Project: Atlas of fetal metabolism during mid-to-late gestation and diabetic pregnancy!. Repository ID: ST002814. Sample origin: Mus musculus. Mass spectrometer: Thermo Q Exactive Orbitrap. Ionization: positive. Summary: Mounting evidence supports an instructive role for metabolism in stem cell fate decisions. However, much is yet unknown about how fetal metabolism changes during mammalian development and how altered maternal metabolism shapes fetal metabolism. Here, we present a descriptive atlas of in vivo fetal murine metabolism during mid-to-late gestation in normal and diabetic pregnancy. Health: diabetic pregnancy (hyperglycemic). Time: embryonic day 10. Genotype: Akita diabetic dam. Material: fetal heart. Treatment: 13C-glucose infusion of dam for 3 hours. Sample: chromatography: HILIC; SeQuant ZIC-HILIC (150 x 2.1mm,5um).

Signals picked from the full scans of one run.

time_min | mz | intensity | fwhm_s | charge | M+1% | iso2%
23.23 | 184.170 | 1.6e4 | 38 | - | - | -
23.23 | 390.964 | 5.4e3 | 187 | - | - | -
23.29 | 138.067 | 1.9e4 | 49 | - | - | -
23.29 | 614.573 | 8.0e3 | 46 | - | - | -
23.29 | 171.089 | 4.9e3 | 61 | - | - | -
23.29 | 208.935 | 4.8e3 | 69 | - | - | -
23.29 | 79.014 | 4.5e3 | 28 | - | - | -
23.35 | 147.056 | 5.0e3 | 21 | - | - | -
23.35 | 444.895 | 4.8e3 | 134 | - | - | -
23.35 | 469.938 | 4.2e3 | 21 | - | - | -
23.41 | 210.113 | 3.8e3 | 18 | - | - | -
23.47 | 642.603 | 5.2e3 | 36 | - | - | -
23.47 | 164.971 | 4.9e3 | 163 | - | - | -
23.47 | 188.165 | 4.0e3 | 25 | - | - | -
23.47 | 111.081 | 3.7e3 | 14 | - | - | -
23.47 | 308.091 | 3.7e3 | 47 | - | - | -
23.53 | 151.033 | 7.1e3 | 25 | - | - | -
23.53 | 298.347 | 6.2e3 | 40 | - | - | -
23.59 | 270.316 | 7.6e3 | 36 | - | - | -
23.65 | 181.997 | 3.8e3 | 91 | - | - | -
23.71 | 242.284 | 2.1e4 | 47 | - | - | -
23.71 | 180.982 | 8.0e3 | 181 | - | - | -
23.71 | 213.196 | 4.5e3 | 44 | - | - | -
23.77 | 214.253 | 1.7e4 | 58 | - | - | -
23.77 | 212.180 | 7.0e3 | 18 | - | - | -
23.77 | 500.891 | 6.0e3 | 199 | - | - | -
23.77 | 238.155 | 3.8e3 | 33 | - | - | -
23.77 | 331.174 | 3.7e3 | 65 | - | - | -
23.83 | 371.316 | 4.1e3 | 47 | - | - | -
23.95 | 210.029 | 4.9e3 | 127 | - | - | -
23.95 | 518.901 | 4.7e3 | 120 | - | - | -
24.02 | 194.998 | 1.2e4 | 198 | - | - | -
24.02 | 196.013 | 5.5e3 | 138 | - | - | -
24.08 | 392.960 | 5.5e3 | 187 | - | - | -
24.08 | 244.264 | 4.7e3 | 36 | - | - | -
24.08 | 91.055 | 4.3e3 | 58 | - | - | -
24.13 | 169.002 | 5.1e3 | 156 | - | - | -
24.13 | 281.267 | 5.0e3 | 188 | - | - | -
24.26 | 207.018 | 4.2e3 | 105 | - | - | -
24.32 | 214.984 | 5.5e3 | 181 | - | - | -
24.32 | 408.369 | 4.2e3 | 66 | - | - | -
24.32 | 461.948 | 4.1e3 | 29 | - | - | -
24.32 | 417.958 | 3.9e3 | 51 | - | - | -
24.38 | 212.117 | 7.3e3 | 123 | - | - | -
24.50 | 513.946 | 4.7e3 | 120 | - | - | -
24.56 | 138.092 | 4.1e3 | 170 | - | - | -
24.68 | 495.935 | 5.4e3 | 209 | - | - | -
24.68 | 238.200 | 3.9e3 | 33 | - | - | -
24.74 | 223.169 | 3.9e3 | 102 | - | - | -
24.74 | 231.159 | 3.8e3 | 58 | - | - | -
24.81 | 258.280 | 5.1e3 | 47 | - | - | -
24.81 | 246.170 | 4.2e3 | 44 | - | - | -
24.81 | 380.337 | 4.0e3 | 83 | - | - | -
24.81 | 211.144 | 3.9e3 | 62 | - | - | -
24.81 | 405.300 | 3.8e3 | 116 | - | - | -
24.86 | 285.181 | 4.3e3 | 156 | - | - | -
24.86 | 192.139 | 3.6e3 | 40 | - | - | -
24.93 | 224.092 | 4.7e3 | 84 | - | - | -
24.99 | 212.178 | 2.9e4 | 69 | - | - | -
24.99 | 79.041 | 6.0e3 | 223 | - | - | -
24.99 | 208.155 | 4.2e3 | 116 | - | - | -
25.05 | 212.064 | 1.3e4 | 26 | - | - | -
25.05 | 388.343 | 3.7e3 | 73 | - | - | -
25.05 | 452.395 | 3.6e3 | 87 | - | - | -
25.11 | 171.121 | 7.0e3 | 97 | - | - | -
25.11 | 344.228 | 4.3e3 | 102 | - | - | -
25.11 | 219.196 | 3.8e3 | 65 | - | - | -
25.17 | 230.248 | 6.2e4 | 40 | 1 | 15 | -
25.17 | 182.010 | 3.8e3 | 87 | - | - | -
25.23 | 304.300 | 1.4e4 | 54 | - | - | -
25.23 | 171.107 | 6.2e3 | 152 | - | - | -
25.29 | 230.131 | 3.8e3 | 36 | - | - | -
25.35 | 409.245 | 6.7e3 | 230 | - | - | -
25.35 | 268.155 | 4.0e3 | 113 | - | - | -
25.41 | 212.061 | 2.1e4 | 36 | - | - | -
25.47 | 212.106 | 2.0e4 | 40 | - | - | -
25.47 | 212.015 | 1.8e4 | 22 | - | - | -
25.53 | 228.269 | 1.1e4 | 58 | - | - | -
25.53 | 135.117 | 6.1e3 | 223 | - | - | -
25.53 | 260.149 | 3.8e3 | 36 | - | - | -
25.59 | 333.190 | 4.0e3 | 25 | - | - | -
25.59 | 140.071 | 3.7e3 | 58 | - | - | -
25.65 | 202.217 | 3.0e4 | 36 | 1 | 11 | -
25.65 | 212.139 | 1.1e4 | 79 | - | - | -
25.65 | 194.154 | 8.1e3 | 65 | - | - | -
25.65 | 141.128 | 4.2e3 | 15 | - | - | -
25.65 | 188.165 | 4.0e3 | 54 | - | - | -
25.65 | 364.342 | 3.9e3 | 33 | - | - | -
25.71 | 223.169 | 4.3e3 | 79 | - | - | -
25.71 | 243.196 | 4.1e3 | 173 | - | - | -
25.71 | 287.222 | 3.7e3 | 43 | - | - | -
25.77 | 241.217 | 4.2e3 | 75 | - | - | -
25.77 | 117.139 | 4.0e3 | 54 | - | - | -
25.77 | 380.338 | 3.7e3 | 25 | - | - | -
25.83 | 341.219 | 4.9e3 | 150 | - | - | -
25.83 | 393.286 | 4.1e3 | 40 | - | - | -
25.89 | 196.134 | 4.3e3 | 71 | - | - | -
25.89 | 452.395 | 4.3e3 | 68 | - | - | -
25.89 | 324.145 | 3.9e3 | 82 | - | - | -
25.95 | 296.259 | 5.1e3 | 220 | - | - | -
